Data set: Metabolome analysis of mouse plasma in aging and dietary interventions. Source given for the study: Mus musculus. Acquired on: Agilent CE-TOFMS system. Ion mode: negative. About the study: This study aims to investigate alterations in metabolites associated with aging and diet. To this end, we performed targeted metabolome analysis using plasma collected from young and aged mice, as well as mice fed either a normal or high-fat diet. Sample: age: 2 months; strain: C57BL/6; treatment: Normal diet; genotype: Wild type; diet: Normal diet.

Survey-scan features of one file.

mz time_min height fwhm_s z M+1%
92.133 6.73 9.8e3 11 - -
92.191 6.73 4.4e3 7 - -
121.182 6.74 2.4e3 4 - -
62.029 6.74 2.4e3 15 - -
61.336 6.74 2.1e3 3 - -
92.147 6.75 9.8e3 5 - -
121.143 6.75 2.8e3 12 - -
118.110 6.75 2.0e3 7 - -
77.022 6.75 1.9e3 15 - -
60.121 6.77 8.7e3 4 - -
61.263 6.77 2.3e3 13 - -
118.388 6.77 2.0e3 5 - -
120.345 6.78 4.9e3 4 - -
77.999 6.78 3.5e3 5 - -
60.618 6.78 3.4e3 5 - -
60.700 6.78 3.3e3 6 - -
60.909 6.78 2.5e3 9 - -
118.692 6.78 1.7e3 6 - -
118.882 6.78 1.6e3 5 - -
60.994 6.79 1.8e4 8 - -
60.636 6.80 3.3e3 5 - -
121.625 6.80 1.7e3 5 - -
60.117 6.82 8.7e3 4 - -
61.464 6.82 1.9e3 7 - -
60.555 6.83 3.6e3 7 - -
121.484 6.83 1.8e3 5 - -
120.485 6.84 4.2e3 4 - -
92.341 6.84 2.9e3 7 - -
60.166 6.87 6.6e3 3 - -
58.910 6.87 4.0e3 7 - -
120.696 6.87 3.2e3 7 - -
119.516 6.88 1.8e4 6 - -
60.818 6.88 2.9e3 8 - -
106.021 6.88 2.0e3 6 - -
118.003 6.88 1.8e3 7 - -
60.998 6.89 1.9e4 12 - -
61.154 6.89 2.3e3 6 - -
120.242 6.90 6.0e3 5 - -
123.993 6.90 2.0e3 9 - -
121.406 6.90 1.9e3 5 - -
194.989 6.90 1.7e3 7 - -
120.536 6.91 3.7e3 7 - -
118.578 6.91 1.9e3 5 - -
60.184 6.92 6.6e3 9 - -
120.753 6.93 3.0e3 8 - -
61.824 6.93 1.5e3 6 - -
94.015 6.94 4.1e3 33 - -
61.094 6.94 3.2e3 8 - -
92.381 6.94 2.5e3 5 - -
92.448 6.94 2.1e3 4 - -
58.580 6.95 3.5e3 5 - -
60.854 6.95 2.7e3 5 - -
60.166 6.97 6.9e3 32 - -
58.967 6.97 4.4e3 5 - -
118.933 6.97 1.9e3 5 - -
150.044 6.97 1.5e3 9 - -
120.306 6.98 5.5e3 7 - -
58.865 7.00 4.2e3 6 - -
60.700 7.00 3.3e3 4 - -
58.749 7.01 4.2e3 6 - -
60.532 7.01 3.9e3 9 - -
61.236 7.01 2.4e3 14 - -
61.409 7.01 1.9e3 6 - -
120.524 7.02 3.8e3 5 - -
61.090 7.02 3.3e3 5 - -
61.145 7.02 2.5e3 7 - -
118.141 7.02 2.1e3 8 - -
61.637 7.02 1.5e3 5 - -
60.994 7.03 1.7e4 25 - -
120.173 7.03 7.7e3 30 - -
118.927 7.03 1.8e3 4 - -
61.345 7.04 2.0e3 10 - -
123.993 7.04 1.9e3 6 - -
121.432 7.06 1.9e3 5 - -
61.482 7.06 1.7e3 3 - -
118.793 7.07 1.8e3 6 - -
92.133 7.08 9.7e3 16 - -
60.727 7.08 3.1e3 13 - -
124.036 7.08 2.6e3 84 - -
150.048 7.08 1.8e3 64 - -
58.678 7.09 4.2e3 8 - -
118.964 7.09 2.0e3 9 - -
106.021 7.10 1.9e3 7 - -
61.427 7.10 1.8e3 5 - -
61.404 7.10 1.8e3 3 - -
122.046 7.11 2.8e3 5 - -
118.110 7.11 1.9e3 11 - -
60.247 7.12 5.8e3 8 - -
62.032 7.12 2.3e3 7 - -
58.687 7.14 4.0e3 9 - -
123.990 7.14 1.9e3 7 - -
61.545 7.14 1.6e3 5 - -
120.498 7.16 3.9e3 7 - -
682.023 7.16 1.6e3 18 - -
152.060 7.17 2.1e3 5 - -
59.787 7.18 1.0e4 4 - -
61.596 7.19 1.7e3 7 - -
121.335 7.20 2.0e3 5 - -
75.980 7.21 2.1e3 30 - -
118.413 7.21 2.0e3 5 - -
